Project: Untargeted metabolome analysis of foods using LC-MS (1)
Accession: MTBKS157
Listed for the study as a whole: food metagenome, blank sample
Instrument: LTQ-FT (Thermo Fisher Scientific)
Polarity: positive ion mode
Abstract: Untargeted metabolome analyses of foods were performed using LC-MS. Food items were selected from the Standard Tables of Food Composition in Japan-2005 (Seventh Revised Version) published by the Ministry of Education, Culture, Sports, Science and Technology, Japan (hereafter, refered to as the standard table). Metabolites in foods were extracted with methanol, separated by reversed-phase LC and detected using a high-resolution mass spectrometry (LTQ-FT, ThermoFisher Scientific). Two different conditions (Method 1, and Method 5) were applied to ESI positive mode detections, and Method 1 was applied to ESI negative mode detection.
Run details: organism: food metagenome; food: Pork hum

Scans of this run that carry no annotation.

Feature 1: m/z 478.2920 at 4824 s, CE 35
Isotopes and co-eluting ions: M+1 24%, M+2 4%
peak_mz | INTENSITY
---: | ---:
263.150 | 6
337.293 | 59
460.301 | 100

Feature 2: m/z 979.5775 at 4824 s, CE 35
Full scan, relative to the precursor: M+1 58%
peak_mz | INTENSITY
---: | ---:
337.316 | 8
361.342 | 8
460.497 | 4
478.360 | 49
484.014 | 27
502.283 | 100
507.204 | 8
702.551 | 8
823.937 | 8
901.767 | 7
917.486 | 6

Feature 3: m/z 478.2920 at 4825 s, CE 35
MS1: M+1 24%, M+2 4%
peak_mz | INTENSITY
---: | ---:
307.225 | 5
337.400 | 11
338.315 | 45
343.197 | 8
423.356 | 5
460.038 | 6
461.294 | 100

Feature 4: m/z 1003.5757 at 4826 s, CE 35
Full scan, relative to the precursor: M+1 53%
peak_mz | INTENSITY
---: | ---:
484.343 | 74
494.594 | 36
502.165 | 100

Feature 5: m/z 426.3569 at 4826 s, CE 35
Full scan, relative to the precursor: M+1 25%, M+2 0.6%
peak_mz | INTENSITY
---: | ---:
143.945 | 8
153.034 | 11
167.117 | 10
181.078 | 8
184.998 | 10
195.207 | 7
227.083 | 14
241.019 | 20
247.136 | 23
255.061 | 32
265.308 | 61
269.226 | 26
283.305 | 25
297.113 | 41
311.215 | 42
325.098 | 11
351.218 | 6
367.274 | 100

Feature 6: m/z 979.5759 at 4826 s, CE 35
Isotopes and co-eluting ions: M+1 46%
peak_mz | INTENSITY
---: | ---:
337.308 | 6
361.437 | 8
460.028 | 7
478.324 | 36
484.265 | 27
502.318 | 100
916.776 | 5

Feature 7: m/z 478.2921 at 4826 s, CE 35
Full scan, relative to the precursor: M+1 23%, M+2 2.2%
peak_mz | INTENSITY
---: | ---:
337.364 | 22
338.408 | 45
460.250 | 22
461.223 | 100

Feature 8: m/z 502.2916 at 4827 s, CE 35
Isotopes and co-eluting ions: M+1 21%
peak_mz | INTENSITY
---: | ---:
269.241 | 5
287.357 | 5
361.397 | 39
441.337 | 9
484.218 | 100

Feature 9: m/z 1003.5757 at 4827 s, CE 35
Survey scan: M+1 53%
peak_mz | INTENSITY
---: | ---:
484.452 | 32
502.159 | 100
502.804 | 18
655.636 | 6
753.756 | 11
959.048 | 9
984.637 | 13

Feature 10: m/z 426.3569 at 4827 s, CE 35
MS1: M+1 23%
peak_mz | INTENSITY
---: | ---:
138.837 | 6
149.094 | 10
156.854 | 14
167.106 | 7
177.213 | 8
181.123 | 11
195.165 | 13
209.112 | 9
227.157 | 8
247.292 | 36
255.190 | 17
265.179 | 60
269.093 | 15
283.170 | 30
296.943 | 20
311.225 | 33
325.032 | 10
367.252 | 100

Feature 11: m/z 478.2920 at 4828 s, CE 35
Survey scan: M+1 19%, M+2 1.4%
peak_mz | INTENSITY
---: | ---:
337.328 | 20
338.285 | 50
417.692 | 5
460.408 | 30
461.223 | 100

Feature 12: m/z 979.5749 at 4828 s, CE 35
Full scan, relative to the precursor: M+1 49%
peak_mz | INTENSITY
---: | ---:
361.328 | 12
441.261 | 11
460.670 | 19
478.325 | 40
479.116 | 6
484.365 | 44
484.990 | 7
497.158 | 18
502.153 | 100
503.389 | 43
644.350 | 7
719.618 | 5
796.799 | 5
919.641 | 23
961.318 | 5
963.244 | 12

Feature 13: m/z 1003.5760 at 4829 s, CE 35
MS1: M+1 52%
peak_mz | INTENSITY
---: | ---:
484.526 | 9
500.687 | 13
502.102 | 100
529.516 | 20
569.235 | 6
830.035 | 42
966.974 | 30
985.736 | 17

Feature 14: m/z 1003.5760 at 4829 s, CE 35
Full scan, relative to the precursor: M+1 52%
peak_mz | INTENSITY
---: | ---:
502.395 | 100
503.407 | 39
547.667 | 34
658.923 | 76
695.274 | 39
881.812 | 79
902.950 | 32

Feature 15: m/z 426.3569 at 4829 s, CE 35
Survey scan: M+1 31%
peak_mz | INTENSITY
---: | ---:
153.019 | 5
156.988 | 15
163.123 | 8
167.013 | 9
170.930 | 6
177.068 | 12
213.156 | 6
223.137 | 6
241.113 | 19
247.206 | 40
255.130 | 16
265.306 | 60
269.140 | 18
283.183 | 60
297.228 | 49
311.255 | 29
325.278 | 10
367.230 | 100

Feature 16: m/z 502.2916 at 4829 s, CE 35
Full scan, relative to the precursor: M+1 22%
peak_mz | INTENSITY
---: | ---:
361.399 | 15
362.343 | 31
363.321 | 33
442.303 | 5
443.266 | 11
485.149 | 82
486.263 | 100

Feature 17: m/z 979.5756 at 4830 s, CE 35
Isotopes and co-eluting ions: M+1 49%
peak_mz | INTENSITY
---: | ---:
338.388 | 12
361.298 | 8
460.039 | 4
478.291 | 74
484.422 | 8
502.275 | 100
503.221 | 20
617.026 | 7
962.420 | 10

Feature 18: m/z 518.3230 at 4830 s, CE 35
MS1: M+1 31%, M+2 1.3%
peak_mz | INTENSITY
---: | ---:
184.025 | 15
500.394 | 100

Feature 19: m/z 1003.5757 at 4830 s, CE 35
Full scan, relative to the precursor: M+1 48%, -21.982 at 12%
peak_mz | INTENSITY
---: | ---:
484.226 | 20
502.096 | 100
739.414 | 32
744.421 | 36
748.385 | 10

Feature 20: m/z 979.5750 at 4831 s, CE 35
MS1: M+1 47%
peak_mz | INTENSITY
---: | ---:
361.280 | 6
460.240 | 5
478.174 | 50
479.136 | 8
484.269 | 13
502.251 | 100
503.199 | 6
919.595 | 8

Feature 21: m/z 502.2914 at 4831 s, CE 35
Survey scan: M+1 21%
peak_mz | INTENSITY
---: | ---:
270.158 | 9
289.308 | 13
361.365 | 7
362.403 | 22
363.321 | 33
443.415 | 12
484.137 | 6
485.261 | 29
486.256 | 100

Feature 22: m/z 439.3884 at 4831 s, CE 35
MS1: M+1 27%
peak_mz | INTENSITY
---: | ---:
334.194 | 6
380.336 | 100

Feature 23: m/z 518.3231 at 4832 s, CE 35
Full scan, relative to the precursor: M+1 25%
peak_mz | INTENSITY
---: | ---:
183.978 | 14
500.475 | 100

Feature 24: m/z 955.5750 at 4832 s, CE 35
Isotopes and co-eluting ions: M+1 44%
peak_mz | INTENSITY
---: | ---:
449.663 | 4
460.136 | 6
478.204 | 100
838.460 | 6

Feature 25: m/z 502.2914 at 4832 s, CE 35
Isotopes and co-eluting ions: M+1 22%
peak_mz | INTENSITY
---: | ---:
271.136 | 4
288.357 | 5
361.345 | 6
363.387 | 43
442.496 | 6
443.335 | 8
484.370 | 8
485.553 | 68
486.368 | 100

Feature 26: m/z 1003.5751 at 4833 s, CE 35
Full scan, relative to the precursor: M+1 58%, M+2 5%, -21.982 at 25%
peak_mz | INTENSITY
---: | ---:
393.917 | 43
441.425 | 16
478.387 | 42
484.655 | 53
502.294 | 100
503.318 | 20
546.280 | 32
597.210 | 12
657.028 | 71
668.275 | 24
740.043 | 83
814.000 | 8
872.692 | 9
973.736 | 10
986.844 | 32

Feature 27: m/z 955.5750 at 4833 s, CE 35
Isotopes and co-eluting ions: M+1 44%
peak_mz | INTENSITY
---: | ---:
337.396 | 15
460.280 | 15
461.454 | 5
478.201 | 100
479.236 | 35
895.432 | 13

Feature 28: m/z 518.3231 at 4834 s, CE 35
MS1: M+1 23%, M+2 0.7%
peak_mz | INTENSITY
---: | ---:
184.016 | 19
500.391 | 100

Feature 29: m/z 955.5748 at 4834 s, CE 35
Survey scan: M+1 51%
peak_mz | INTENSITY
---: | ---:
337.175 | 5
460.308 | 9
478.232 | 100

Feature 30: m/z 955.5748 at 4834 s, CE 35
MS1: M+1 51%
peak_mz | INTENSITY
---: | ---:
337.398 | 27
361.045 | 4
460.519 | 15
461.367 | 8
478.366 | 100
479.322 | 43
895.481 | 7
899.500 | 11
932.898 | 13
938.606 | 4

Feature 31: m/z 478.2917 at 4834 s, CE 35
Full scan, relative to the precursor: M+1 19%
peak_mz | INTENSITY
---: | ---:
337.275 | 14
338.322 | 30
339.329 | 45
419.214 | 4
461.185 | 57
462.351 | 100

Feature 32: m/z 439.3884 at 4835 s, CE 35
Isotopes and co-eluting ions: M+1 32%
peak_mz | INTENSITY
---: | ---:
380.392 | 100

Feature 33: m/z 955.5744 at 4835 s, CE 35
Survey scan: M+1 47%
peak_mz | INTENSITY
---: | ---:
337.167 | 19
460.292 | 8
478.163 | 100

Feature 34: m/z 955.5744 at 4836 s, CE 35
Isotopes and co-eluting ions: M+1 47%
peak_mz | INTENSITY
---: | ---:
337.396 | 7
460.331 | 12
478.319 | 100
479.277 | 17

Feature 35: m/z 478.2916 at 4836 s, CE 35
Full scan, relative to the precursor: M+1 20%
peak_mz | INTENSITY
---: | ---:
337.309 | 12
338.362 | 32
339.352 | 40
461.135 | 43
462.263 | 100

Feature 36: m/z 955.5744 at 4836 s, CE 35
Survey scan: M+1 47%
peak_mz | INTENSITY
---: | ---:
337.417 | 4
425.450 | 32
459.997 | 5
462.403 | 27
478.441 | 82
479.394 | 100
480.335 | 23

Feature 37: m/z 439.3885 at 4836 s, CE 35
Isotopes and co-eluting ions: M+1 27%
peak_mz | INTENSITY
---: | ---:
379.803 | 12
380.460 | 100

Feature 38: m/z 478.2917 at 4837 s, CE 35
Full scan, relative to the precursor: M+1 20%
peak_mz | INTENSITY
---: | ---:
337.313 | 12
338.346 | 13
339.415 | 32
419.142 | 6
460.413 | 6
461.411 | 23
462.264 | 100

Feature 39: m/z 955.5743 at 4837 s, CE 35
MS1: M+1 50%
peak_mz | INTENSITY
---: | ---:
337.286 | 9
427.319 | 11
460.424 | 7
462.452 | 11
478.452 | 56
479.266 | 100
480.401 | 18
772.493 | 11

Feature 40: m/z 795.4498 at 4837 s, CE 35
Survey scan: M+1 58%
peak_mz | INTENSITY
---: | ---:
385.243 | 39
471.357 | 27
486.898 | 31
549.348 | 15
680.434 | 31
681.318 | 22
682.452 | 25
723.141 | 38
777.648 | 100
778.995 | 81
779.622 | 31

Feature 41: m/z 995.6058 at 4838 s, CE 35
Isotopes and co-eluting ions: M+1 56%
peak_mz | INTENSITY
---: | ---:
500.758 | 10
747.564 | 8
805.639 | 7
873.439 | 82
933.717 | 20
934.401 | 100
952.636 | 8
961.675 | 11

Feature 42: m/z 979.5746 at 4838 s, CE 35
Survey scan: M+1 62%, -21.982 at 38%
peak_mz | INTENSITY
---: | ---:
479.273 | 92
502.073 | 21
503.373 | 33
511.404 | 30
687.289 | 13
719.343 | 25
866.405 | 46
935.065 | 64
960.693 | 100
963.406 | 22

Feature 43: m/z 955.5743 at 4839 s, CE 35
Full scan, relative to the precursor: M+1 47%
peak_mz | INTENSITY
---: | ---:
338.413 | 50
385.254 | 11
459.928 | 5
461.376 | 19
462.236 | 5
478.432 | 86
479.330 | 100
480.130 | 97
577.051 | 4
633.383 | 20
724.661 | 13

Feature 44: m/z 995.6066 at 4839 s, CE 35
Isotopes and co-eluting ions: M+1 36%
peak_mz | INTENSITY
---: | ---:
579.344 | 18
631.552 | 100
873.250 | 42
915.351 | 23
933.728 | 65
934.557 | 45
977.749 | 80

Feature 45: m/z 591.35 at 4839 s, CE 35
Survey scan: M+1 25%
peak_mz | INTENSITY
---: | ---:
238.924 | 14
313.241 | 13
478.126 | 100
478.737 | 19
547.303 | 19

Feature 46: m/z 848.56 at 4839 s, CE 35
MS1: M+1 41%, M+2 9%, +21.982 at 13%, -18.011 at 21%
peak_mz | INTENSITY
---: | ---:
265.065 | 16
323.277 | 7
473.260 | 16
475.319 | 28
513.705 | 10
536.175 | 18
556.177 | 18
690.081 | 7
690.721 | 33
712.542 | 7
730.013 | 10
794.527 | 16
812.700 | 22
830.521 | 100

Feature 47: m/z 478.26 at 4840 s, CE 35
peak_mz | INTENSITY
---: | ---:
337.282 | 48
460.231 | 100

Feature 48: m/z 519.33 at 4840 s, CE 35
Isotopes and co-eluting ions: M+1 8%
peak_mz | INTENSITY
---: | ---:
183.970 | 16
500.357 | 100
501.483 | 51

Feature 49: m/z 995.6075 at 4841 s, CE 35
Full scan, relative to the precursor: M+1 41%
peak_mz | INTENSITY
---: | ---:
320.334 | 13
596.185 | 21
759.495 | 58
798.264 | 31
829.731 | 43
872.084 | 44
873.677 | 100
933.355 | 16
934.558 | 62
977.918 | 32
982.269 | 17

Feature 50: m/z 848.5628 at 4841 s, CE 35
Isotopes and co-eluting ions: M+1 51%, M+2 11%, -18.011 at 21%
peak_mz | INTENSITY
---: | ---:
399.086 | 52
633.874 | 27
690.536 | 8
712.398 | 66
800.115 | 26
830.366 | 100

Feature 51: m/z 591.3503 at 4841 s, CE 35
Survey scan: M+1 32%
peak_mz | INTENSITY
---: | ---:
478.266 | 100
491.468 | 12
573.314 | 4

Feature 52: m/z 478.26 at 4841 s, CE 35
peak_mz | INTENSITY
---: | ---:
337.331 | 48
417.099 | 5
460.223 | 100

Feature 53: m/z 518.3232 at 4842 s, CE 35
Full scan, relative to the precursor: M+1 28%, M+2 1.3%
peak_mz | INTENSITY
---: | ---:
184.021 | 19
500.398 | 100
501.417 | 33

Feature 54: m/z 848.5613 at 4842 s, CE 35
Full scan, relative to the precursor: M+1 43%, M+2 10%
peak_mz | INTENSITY
---: | ---:
365.221 | 4
577.922 | 5
712.168 | 9
735.574 | 9
767.649 | 12
776.932 | 4
787.402 | 10
830.481 | 100
831.277 | 16

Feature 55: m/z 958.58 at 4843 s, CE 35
peak_mz | INTENSITY
---: | ---:
435.130 | 26
460.275 | 52
462.361 | 14
479.106 | 100
480.102 | 47
480.835 | 53

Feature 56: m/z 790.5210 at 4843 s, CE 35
peak_mz | INTENSITY
---: | ---:
315.001 | 31
360.219 | 36
467.187 | 72
643.426 | 11
729.643 | 100

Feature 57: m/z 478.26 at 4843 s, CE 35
peak_mz | INTENSITY
---: | ---:
337.384 | 55
417.165 | 7
460.241 | 100

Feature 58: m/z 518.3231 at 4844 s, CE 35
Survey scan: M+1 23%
peak_mz | INTENSITY
---: | ---:
184.019 | 10
500.361 | 53
501.456 | 100

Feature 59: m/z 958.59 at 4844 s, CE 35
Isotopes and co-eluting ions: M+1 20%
peak_mz | INTENSITY
---: | ---:
322.852 | 21
479.178 | 100
591.696 | 40
774.386 | 17

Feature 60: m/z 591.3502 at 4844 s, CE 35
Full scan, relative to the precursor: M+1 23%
peak_mz | INTENSITY
---: | ---:
441.935 | 12
478.351 | 100
573.385 | 10

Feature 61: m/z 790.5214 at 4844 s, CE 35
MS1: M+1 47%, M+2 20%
peak_mz | INTENSITY
---: | ---:
221.689 | 11
225.420 | 54
509.276 | 15
729.113 | 100

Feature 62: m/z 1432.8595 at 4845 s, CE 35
peak_mz | INTENSITY
---: | ---:
697.088 | 60
708.246 | 53
725.613 | 49
1102.805 | 51
1307.097 | 100

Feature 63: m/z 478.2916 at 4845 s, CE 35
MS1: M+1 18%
peak_mz | INTENSITY
---: | ---:
337.359 | 47
460.238 | 100

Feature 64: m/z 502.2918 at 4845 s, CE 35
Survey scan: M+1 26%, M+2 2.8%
peak_mz | INTENSITY
---: | ---:
361.311 | 7
362.291 | 31
485.273 | 100

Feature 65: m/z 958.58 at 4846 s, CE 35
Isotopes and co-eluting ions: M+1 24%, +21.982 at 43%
peak_mz | INTENSITY
---: | ---:
462.401 | 10
469.239 | 8
478.176 | 10
479.780 | 99
480.917 | 100
835.449 | 38
940.869 | 17

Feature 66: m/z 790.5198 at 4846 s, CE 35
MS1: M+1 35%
peak_mz | INTENSITY
---: | ---:
264.849 | 100
693.712 | 35
729.464 | 19
772.871 | 23
783.129 | 29

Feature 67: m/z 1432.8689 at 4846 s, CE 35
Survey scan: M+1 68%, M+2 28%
peak_mz | INTENSITY
---: | ---:
382.988 | 100
483.471 | 10
578.753 | 5
983.197 | 12
1351.519 | 79

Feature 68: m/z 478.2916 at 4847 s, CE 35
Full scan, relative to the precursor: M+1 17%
peak_mz | INTENSITY
---: | ---:
337.302 | 49
460.235 | 100

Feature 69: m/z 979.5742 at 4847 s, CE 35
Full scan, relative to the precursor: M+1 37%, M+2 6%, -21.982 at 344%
peak_mz | INTENSITY
---: | ---:
337.226 | 44
387.225 | 9
478.224 | 100
502.404 | 98
537.126 | 15
667.792 | 14
703.425 | 16
797.242 | 21
918.167 | 81
925.142 | 39
936.081 | 97
943.723 | 6

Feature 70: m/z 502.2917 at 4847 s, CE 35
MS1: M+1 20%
peak_mz | INTENSITY
---: | ---:
270.161 | 6
361.684 | 9
362.294 | 26
442.219 | 10
484.298 | 12
485.316 | 100

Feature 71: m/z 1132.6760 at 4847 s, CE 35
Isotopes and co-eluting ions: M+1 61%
peak_mz | INTENSITY
---: | ---:
329.362 | 10
495.228 | 64
551.569 | 13
655.249 | 27
872.864 | 10
1066.416 | 69
1088.497 | 19
1100.289 | 100

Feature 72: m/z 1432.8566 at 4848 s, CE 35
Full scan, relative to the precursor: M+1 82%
peak_mz | INTENSITY
---: | ---:
1110.717 | 100
1159.066 | 88

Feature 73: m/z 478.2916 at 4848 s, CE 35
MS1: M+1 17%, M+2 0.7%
peak_mz | INTENSITY
---: | ---:
337.339 | 52
460.239 | 100

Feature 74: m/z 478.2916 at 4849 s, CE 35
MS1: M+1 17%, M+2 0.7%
peak_mz | INTENSITY
---: | ---:
337.314 | 21
338.327 | 44
460.431 | 34
461.270 | 100
